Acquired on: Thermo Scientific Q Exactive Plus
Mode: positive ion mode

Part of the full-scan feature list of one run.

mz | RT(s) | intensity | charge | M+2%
558.4024 | 802 | 1.2e6 | 2 | -
429.2819 | 802 | 7.6e5 | - | -
687.1673 | 802 | 7.4e5 | - | -
379.0696 | 802 | 6.2e5 | - | -
213.1846 | 802 | 5.9e5 | - | -
358.3676 | 803 | 9.6e5 | 1 | -
336.2741 | 803 | 9.1e5 | - | -
341.2296 | 803 | 7.0e5 | - | -
383.3304 | 803 | 6.9e5 | - | -
454.3886 | 803 | 6.9e5 | - | -
267.1718 | 803 | 6.8e5 | - | -
319.2477 | 803 | 6.4e5 | - | -
534.4508 | 803 | 5.6e5 | 1 | -
536.3889 | 803 | 1.2e6 | 2 | -
514.3759 | 804 | 1.2e6 | 2 | -
263.6323 | 804 | 8.9e5 | 2 | -
297.2422 | 804 | 6.8e5 | - | -
453.2929 | 804 | 6.4e5 | - | -
471.3392 | 804 | 4.9e5 | - | -
570.3841 | 806 | 3.7e6 | 1 | 5
492.3628 | 806 | 1.4e6 | 2 | -
449.3264 | 806 | 1.0e6 | 2 | -
311.1637 | 806 | 8.0e5 | - | -
282.2790 | 807 | 2.8e6 | 1 | -
658.4727 | 807 | 2.0e6 | 1 | -
427.3138 | 807 | 1.5e6 | 2 | -
470.3498 | 807 | 1.4e6 | 2 | -
642.4416 | 807 | 1.2e6 | 1 | -
300.2896 | 807 | 1.1e6 | - | -
599.1152 | 807 | 2.9e6 | 1 | 6
336.5432 | 807 | 2.5e6 | 2 | -
357.0566 | 807 | 2.0e6 | 2 | -
577.1332 | 807 | 1.3e6 | 1 | -
730.5298 | 807 | 1.2e6 | 1 | -
405.3004 | 807 | 7.9e5 | - | -
378.5701 | 807 | 7.2e5 | 2 | -
235.1692 | 808 | 3.2e6 | - | -
450.2036 | 808 | 2.6e6 | 1 | 30
271.2266 | 808 | 2.5e6 | - | -
433.1771 | 808 | 1.7e6 | - | -
792.5663 | 808 | 9.7e5 | 1 | -
204.1381 | 808 | 6.3e5 | - | -
565.3918 | 808 | 6.2e5 | 2 | -
253.2161 | 808 | 5.8e5 | - | -
435.1737 | 808 | 5.1e5 | - | -
327.2138 | 809 | 3.3e6 | - | -
428.3730 | 809 | 3.0e6 | 1 | -
748.5402 | 809 | 2.1e6 | 1 | -
249.1848 | 809 | 2.1e6 | - | -
305.2320 | 809 | 1.6e6 | - | -
287.2214 | 809 | 1.2e6 | - | -
448.3368 | 809 | 9.1e5 | 2 | -
543.3775 | 809 | 5.5e5 | 2 | -
408.2951 | 809 | 5.4e5 | - | -
438.2971 | 810 | 1.9e6 | 1 | -
349.2582 | 810 | 1.4e6 | - | -
586.4155 | 810 | 1.4e6 | - | -
642.4054 | 810 | 8.4e5 | 1 | -
521.3653 | 810 | 7.9e5 | 2 | -
630.4418 | 810 | 6.9e5 | - | -
716.4778 | 810 | 6.3e5 | 1 | -
498.3628 | 811 | 3.4e6 | 1 | -
371.2400 | 811 | 2.9e6 | 1 | -
542.3889 | 811 | 2.1e6 | - | -
415.2660 | 811 | 1.3e6 | 1 | -
804.5663 | 811 | 7.0e5 | 1 | -
414.2271 | 811 | 6.2e5 | - | -
614.4463 | 811 | 7.6e5 | - | -
459.2922 | 811 | 5.5e5 | - | -
665.4439 | 811 | 5.5e5 | - | -
499.3517 | 811 | 4.8e5 | 2 | -
113.9635 | 812 | 4.3e6 | - | -
621.4174 | 812 | 1.1e6 | 1 | -
599.4355 | 812 | 9.9e5 | - | -
555.4094 | 813 | 2.5e6 | 1 | -
577.3912 | 813 | 2.4e6 | - | -
570.4203 | 813 | 1.2e6 | - | -
500.3589 | 813 | 7.8e5 | - | -
477.3393 | 813 | 6.6e5 | 2 | -
656.4573 | 814 | 5.5e5 | - | -
675.4757 | 814 | 5.5e5 | 2 | -
533.3647 | 814 | 4.0e6 | 1 | 7
511.3829 | 814 | 3.5e6 | - | -
614.4097 | 814 | 3.4e6 | 1 | 12
341.3156 | 814 | 1.9e6 | - | -
526.3934 | 814 | 1.6e6 | 1 | -
478.3473 | 814 | 1.6e6 | 2 | -
685.4717 | 814 | 6.6e5 | 1 | -
653.4624 | 814 | 5.8e5 | 2 | -
353.1768 | 815 | 2.0e6 | 1 | 43
394.2031 | 815 | 1.2e6 | - | -
269.2084 | 815 | 1.2e6 | - | -
387.2839 | 815 | 1.1e6 | 2 | -
631.4492 | 815 | 1.1e6 | 2 | -
247.2265 | 815 | 9.2e5 | - | -
245.2261 | 815 | 8.0e5 | - | -
512.4142 | 815 | 7.7e5 | - | -
773.5606 | 815 | 6.0e5 | 1 | -
264.2528 | 815 | 5.6e5 | - | -
594.4127 | 815 | 5.0e5 | 2 | -
107.0701 | 815 | 4.9e5 | - | -
144.9820 | 816 | 3.9e6 | - | -
456.3336 | 816 | 3.3e6 | 2 | -
424.3621 | 816 | 2.7e6 | - | -
482.3679 | 816 | 2.4e6 | - | -
195.1223 | 816 | 2.2e6 | - | -
380.3359 | 816 | 1.9e6 | - | -
89.0599 | 816 | 1.8e6 | - | -
146.9802 | 816 | 1.8e6 | - | -
89.0583 | 816 | 1.5e6 | - | -
239.1486 | 816 | 1.5e6 | - | -
330.2634 | 816 | 1.5e6 | - | -
468.3879 | 816 | 1.4e6 | - | -
85.1014 | 816 | 1.1e6 | - | -
85.1000 | 816 | 9.6e5 | - | -
300.2529 | 816 | 8.8e5 | - | -
277.1792 | 816 | 8.5e5 | - | -
417.2608 | 816 | 7.9e5 | - | -
133.0857 | 816 | 7.4e5 | - | -
707.4534 | 816 | 7.1e5 | - | -
410.3464 | 816 | 5.8e5 | - | -
385.2556 | 816 | 5.2e5 | - | -
438.3418 | 817 | 2.6e6 | 1 | -
609.4362 | 817 | 1.2e6 | 2 | -
425.8080 | 817 | 1.1e6 | - | -
298.2737 | 817 | 8.8e5 | - | -
506.3601 | 817 | 6.3e5 | 2 | -
550.3862 | 817 | 5.7e5 | 2 | -
572.4000 | 817 | 5.4e5 | 2 | -
272.2581 | 818 | 1.5e6 | - | -
587.4230 | 818 | 1.2e6 | 2 | -
850.6074 | 818 | 1.2e6 | - | -
532.3835 | 818 | 1.1e6 | - | -
251.2369 | 818 | 8.3e5 | - | -
795.5417 | 818 | 7.6e5 | 1 | -
382.2038 | 818 | 6.9e5 | - | -
528.3750 | 818 | 6.3e5 | 2 | -
686.4309 | 818 | 5.0e5 | - | -
806.5820 | 818 | 3.0e6 | 1 | 13
412.3081 | 818 | 2.4e6 | 2 | -
488.3574 | 818 | 2.1e6 | 1 | -
394.3161 | 818 | 1.3e6 | 1 | -
403.7949 | 818 | 1.3e6 | 2 | -
414.7857 | 818 | 7.7e5 | - | -
399.2713 | 818 | 5.5e5 | - | -
405.2607 | 819 | 3.0e6 | 1 | -
227.1277 | 819 | 1.8e6 | - | -
383.2788 | 819 | 1.6e6 | - | -
565.4100 | 819 | 1.3e6 | 2 | -
449.2868 | 819 | 7.6e5 | - | -
121.0646 | 819 | 6.5e5 | - | -
384.3104 | 819 | 6.0e5 | - | -
543.3968 | 820 | 1.3e6 | 2 | -
835.1831 | 820 | 8.5e5 | 1 | -
219.1743 | 820 | 7.5e5 | - | -
830.2280 | 820 | 7.0e5 | - | -
628.4260 | 821 | 2.4e6 | 1 | -
723.4855 | 822 | 7.4e5 | 1 | -
644.4573 | 822 | 4.8e5 | - | -
521.3838 | 822 | 1.2e6 | 2 | -
700.4832 | 822 | 9.8e5 | 1 | -
270.2427 | 822 | 6.0e5 | - | -
355.3316 | 823 | 2.7e6 | 1 | -
679.4594 | 823 | 1.6e6 | 1 | -
716.5143 | 823 | 1.4e6 | 1 | -
657.4777 | 823 | 1.1e6 | 1 | -
499.3711 | 824 | 1.5e6 | 2 | -
788.5714 | 824 | 1.1e6 | 1 | -
572.4000 | 824 | 7.1e5 | 2 | -
700.4463 | 824 | 5.4e5 | 1 | -
774.5200 | 824 | 5.3e5 | - | -
635.4332 | 825 | 3.2e6 | 1 | -
613.4513 | 825 | 2.4e6 | 1 | -
477.3577 | 825 | 1.6e6 | 2 | -
550.3864 | 825 | 6.9e5 | 2 | -
500.3597 | 826 | 5.5e5 | - | -
569.4251 | 826 | 4.0e6 | 1 | -
478.3469 | 826 | 1.4e6 | - | -
528.3734 | 826 | 7.8e5 | 2 | -
279.1588 | 827 | 3.6e6 | - | -
149.0231 | 827 | 2.2e6 | - | -
297.2421 | 827 | 1.2e6 | 1 | -
269.2472 | 827 | 8.2e5 | - | -
301.1408 | 827 | 7.6e5 | - | -
862.6077 | 827 | 6.6e5 | 1 | -
99.0135 | 827 | 6.3e5 | - | -
214.2162 | 828 | 4.4e6 | - | -
415.3023 | 828 | 3.1e6 | - | -
456.3340 | 828 | 2.1e6 | 2 | -
540.5340 | 828 | 1.4e6 | 1 | -
110.5215 | 828 | 1.0e6 | - | -
228.2319 | 828 | 1.0e6 | - | -
769.1746 | 828 | 9.3e5 | - | -
506.3600 | 828 | 8.4e5 | 2 | -
286.2738 | 828 | 6.9e5 | - | -
726.5097 | 828 | 6.1e5 | 2 | -
446.8318 | 828 | 5.1e5 | 2 | -
563.3547 | 828 | 5.0e5 | - | -
672.4515 | 829 | 3.5e6 | 1 | -
434.3213 | 829 | 3.1e6 | 2 | -
672.4876 | 829 | 2.0e6 | 1 | -
791.1566 | 829 | 1.8e6 | 1 | -
704.4964 | 829 | 6.5e5 | 2 | -
336.2740 | 829 | 3.4e6 | - | -
341.2295 | 829 | 3.2e6 | - | -
526.4308 | 829 | 1.7e6 | - | -
319.2475 | 829 | 1.4e6 | - | -
455.3440 | 829 | 1.1e6 | 2 | -
484.3472 | 829 | 8.4e5 | 2 | -
688.4828 | 829 | 6.6e5 | - | -
682.9856 | 829 | 5.6e5 | - | -
385.2555 | 830 | 4.0e6 | 1 | -
806.5820 | 830 | 2.1e6 | 1 | -
363.2736 | 830 | 1.5e6 | - | -
644.4568 | 830 | 1.1e6 | - | -
412.3078 | 830 | 8.9e5 | - | -
290.2685 | 830 | 7.5e5 | - | -
714.4977 | 830 | 5.3e5 | 1 | -
512.3782 | 831 | 4.1e6 | 1 | -
556.4046 | 831 | 2.4e6 | 1 | -
600.4307 | 831 | 1.4e6 | - | -
765.4970 | 831 | 6.4e5 | 1 | -
97.4238 | 831 | 6.2e5 | - | -
482.4040 | 832 | 3.6e6 | 1 | -
326.1962 | 832 | 2.7e6 | - | -
429.2818 | 832 | 2.0e6 | - | -
344.2792 | 832 | 1.7e6 | - | -
303.1802 | 832 | 1.5e6 | - | -
285.1696 | 832 | 1.4e6 | - | -
473.3074 | 832 | 1.1e6 | - | -
89.0584 | 832 | 9.7e5 | - | -
113.5916 | 832 | 6.2e5 | - | -
510.3626 | 832 | 5.7e5 | - | -
682.4837 | 832 | 5.7e5 | - | -
407.3000 | 832 | 5.5e5 | - | -
743.5137 | 832 | 4.8e5 | - | -
438.3782 | 833 | 4.0e6 | 1 | -
723.4849 | 833 | 9.8e5 | - | -
89.0599 | 833 | 8.3e5 | - | -
676.4258 | 833 | 7.2e5 | - | -
660.4697 | 833 | 6.5e5 | 2 | -
102.5851 | 833 | 6.2e5 | - | -
431.2765 | 833 | 5.9e5 | - | -
557.3913 | 833 | 5.8e5 | 2 | -
517.3333 | 833 | 5.5e5 | - | -
129.9874 | 833 | 5.1e5 | - | -
228.2321 | 833 | 2.8e6 | - | -
529.3809 | 833 | 9.1e5 | 2 | -
545.3655 | 833 | 7.6e5 | - | -
110.5216 | 833 | 6.8e5 | - | -
657.4771 | 833 | 6.0e5 | - | -
848.6285 | 834 | 3.5e6 | 1 | 14
394.3520 | 834 | 1.8e6 | - | -
679.4594 | 834 | 1.6e6 | 1 | -
424.8182 | 834 | 1.4e6 | 2 | -
632.3990 | 834 | 1.3e6 | - | -
638.4571 | 834 | 8.8e5 | 2 | -
435.8094 | 834 | 7.4e5 | 2 | -
667.4590 | 834 | 5.2e5 | - | -
588.3728 | 835 | 2.1e6 | 1 | -
507.3679 | 835 | 2.0e6 | 2 | -
594.4311 | 835 | 1.4e6 | 2 | -
616.4435 | 835 | 1.4e6 | 2 | -
613.4512 | 835 | 9.3e5 | - | -
433.3313 | 835 | 7.7e5 | 2 | -
501.3388 | 836 | 4.0e6 | 1 | -
635.4329 | 836 | 3.6e6 | 1 | -
350.3263 | 836 | 7.9e5 | - | -
369.3470 | 836 | 7.8e5 | - | -
414.3575 | 836 | 6.0e5 | - | -
213.1845 | 836 | 4.4e6 | - | -
227.2002 | 836 | 3.6e6 | - | -
199.1689 | 836 | 3.6e6 | - | -
185.1533 | 836 | 3.0e6 | - | -
181.1584 | 836 | 2.8e6 | - | -
167.1428 | 836 | 2.5e6 | - | -
686.4672 | 836 | 2.5e6 | 1 | -
569.4249 | 836 | 2.5e6 | - | -
195.1740 | 836 | 2.4e6 | - | -
153.1271 | 836 | 2.3e6 | - | -
171.1377 | 836 | 2.1e6 | - | -
157.1222 | 836 | 2.0e6 | - | -
209.1897 | 836 | 1.9e6 | - | -
139.1115 | 836 | 1.8e6 | - | -
758.5242 | 836 | 1.8e6 | 1 | -
241.2159 | 836 | 1.7e6 | - | -
301.2735 | 836 | 1.6e6 | - | -
95.0853 | 836 | 1.5e6 | - | -
163.1479 | 836 | 1.5e6 | - | -
143.1064 | 836 | 1.3e6 | - | -
349.2732 | 836 | 1.3e6 | - | -
135.1165 | 836 | 1.3e6 | - | -
177.1636 | 836 | 1.1e6 | - | -
97.0645 | 836 | 1.0e6 | - | -
125.0958 | 836 | 1.0e6 | - | -
109.1009 | 836 | 9.3e5 | - | -
199.2053 | 836 | 9.3e5 | - | -
83.0857 | 836 | 9.2e5 | - | -
118.0649 | 836 | 8.9e5 | - | -
121.1009 | 836 | 8.6e5 | - | -
545.3483 | 836 | 6.9e5 | - | -
115.0751 | 836 | 6.7e5 | - | -
853.5828 | 836 | 5.3e5 | - | -
525.3985 | 837 | 3.9e6 | 1 | -
485.3550 | 837 | 2.2e6 | 2 | -
732.5452 | 837 | 1.9e6 | - | -
364.2815 | 837 | 7.2e5 | - | -
500.3209 | 838 | 2.8e6 | 1 | -
396.2189 | 838 | 2.3e6 | 1 | 33
572.4173 | 838 | 1.4e6 | 2 | -
526.4300 | 838 | 1.4e6 | - | -
261.2422 | 838 | 1.1e6 | - | -
435.3309 | 838 | 9.5e5 | - | -
393.3468 | 838 | 7.9e5 | - | -
764.4783 | 838 | 5.8e5 | - | -
97.4246 | 838 | 5.7e5 | - | -
908.6496 | 838 | 5.3e5 | - | -
465.8199 | 838 | 5.0e5 | - | -
623.4328 | 838 | 4.9e5 | 2 | -
556.4049 | 839 | 2.7e6 | - | -
482.4039 | 839 | 2.1e6 | 1 | -
832.5620 | 839 | 5.7e5 | 1 | -
413.2866 | 840 | 4.0e6 | 1 | -
774.5558 | 840 | 1.6e6 | 1 | -
394.3519 | 840 | 1.5e6 | - | -
85.1000 | 840 | 1.4e6 | - | -
85.1015 | 840 | 1.3e6 | - | -
443.8070 | 840 | 1.2e6 | - | -
391.3045 | 840 | 9.3e5 | - | -
438.3783 | 840 | 3.0e6 | 1 | -
864.6237 | 840 | 1.9e6 | - | -
550.4045 | 840 | 1.4e6 | 2 | -
89.5066 | 840 | 1.4e6 | - | -
165.1120 | 840 | 1.3e6 | - | -
846.6130 | 840 | 1.1e6 | 1 | -
579.4073 | 840 | 8.6e5 | 2 | -
720.4515 | 840 | 8.3e5 | 1 | -
423.8106 | 840 | 6.3e5 | 2 | -
456.2950 | 841 | 2.8e6 | 1 | -
528.3914 | 841 | 1.8e6 | 2 | -
421.7939 | 841 | 1.3e6 | 2 | -
461.2503 | 841 | 1.3e6 | - | -
482.3235 | 841 | 1.2e6 | - | -
432.3237 | 841 | 7.4e5 | - | -
419.3161 | 842 | 4.0e6 | 2 | -
369.2610 | 842 | 2.1e6 | - | -
410.8030 | 842 | 1.5e6 | 2 | -
676.4257 | 842 | 1.2e6 | - | -
283.2243 | 842 | 1.1e6 | - | -
702.4986 | 842 | 5.2e5 | 1 | -
730.4939 | 843 | 2.3e6 | 1 | 9
506.3785 | 843 | 1.5e6 | 2 | -
228.2322 | 843 | 1.0e6 | - | -
658.4726 | 843 | 9.3e5 | 1 | -
557.3943 | 843 | 7.6e5 | 2 | -
473.3081 | 843 | 6.8e5 | - | -
110.5216 | 843 | 6.6e5 | - | -
462.3344 | 843 | 5.5e5 | 2 | -
99.0135 | 843 | 4.8e5 | - | -
632.3996 | 844 | 1.7e6 | 1 | -
564.2947 | 844 | 1.2e6 | 1 | -
429.3183 | 844 | 1.1e6 | - | -
781.5271 | 844 | 9.5e5 | - | -
388.7899 | 844 | 7.1e5 | - | -
535.3811 | 844 | 6.1e5 | 2 | -
320.2792 | 844 | 3.9e6 | - | -
218.1188 | 844 | 3.1e6 | 2 | -
253.2524 | 844 | 2.5e6 | - | -
394.2035 | 844 | 1.6e6 | 1 | 31
651.4266 | 844 | 1.5e6 | 1 | -
605.4223 | 844 | 1.5e6 | - | -
614.4466 | 844 | 1.3e6 | - | -
641.4716 | 844 | 1.1e6 | - | -
245.2262 | 844 | 1.0e6 | - | -
978.2436 | 844 | 7.6e5 | - | -
219.1187 | 844 | 6.0e5 | - | -
440.3215 | 844 | 5.1e5 | - | -
588.3732 | 845 | 2.7e6 | 1 | 7
737.5009 | 845 | 1.9e6 | 1 | -
407.3628 | 845 | 1.8e6 | 1 | -
570.4204 | 845 | 1.6e6 | 1 | -
81.3929 | 845 | 8.9e5 | - | -
429.2818 | 845 | 8.8e5 | - | -
642.4767 | 845 | 8.8e5 | - | -
429.3443 | 845 | 5.9e5 | - | -
112.0178 | 846 | 1.7e6 | - | -
513.3680 | 846 | 7.5e5 | 2 | -
100.1119 | 846 | 7.1e5 | - | -
544.3471 | 847 | 3.7e6 | 1 | 11
693.4748 | 847 | 2.2e6 | 1 | -
561.3965 | 847 | 1.5e6 | - | -
549.3023 | 847 | 7.6e5 | - | -
491.3551 | 847 | 6.7e5 | 2 | -
430.2953 | 847 | 5.5e5 | - | -
109.0222 | 847 | 5.2e5 | - | -
507.3677 | 847 | 5.1e5 | 2 | -
380.3003 | 847 | 2.9e6 | 1 | -
818.5819 | 848 | 3.2e6 | 1 | -
484.3651 | 848 | 1.3e6 | 2 | -
524.3703 | 848 | 1.3e6 | 1 | -
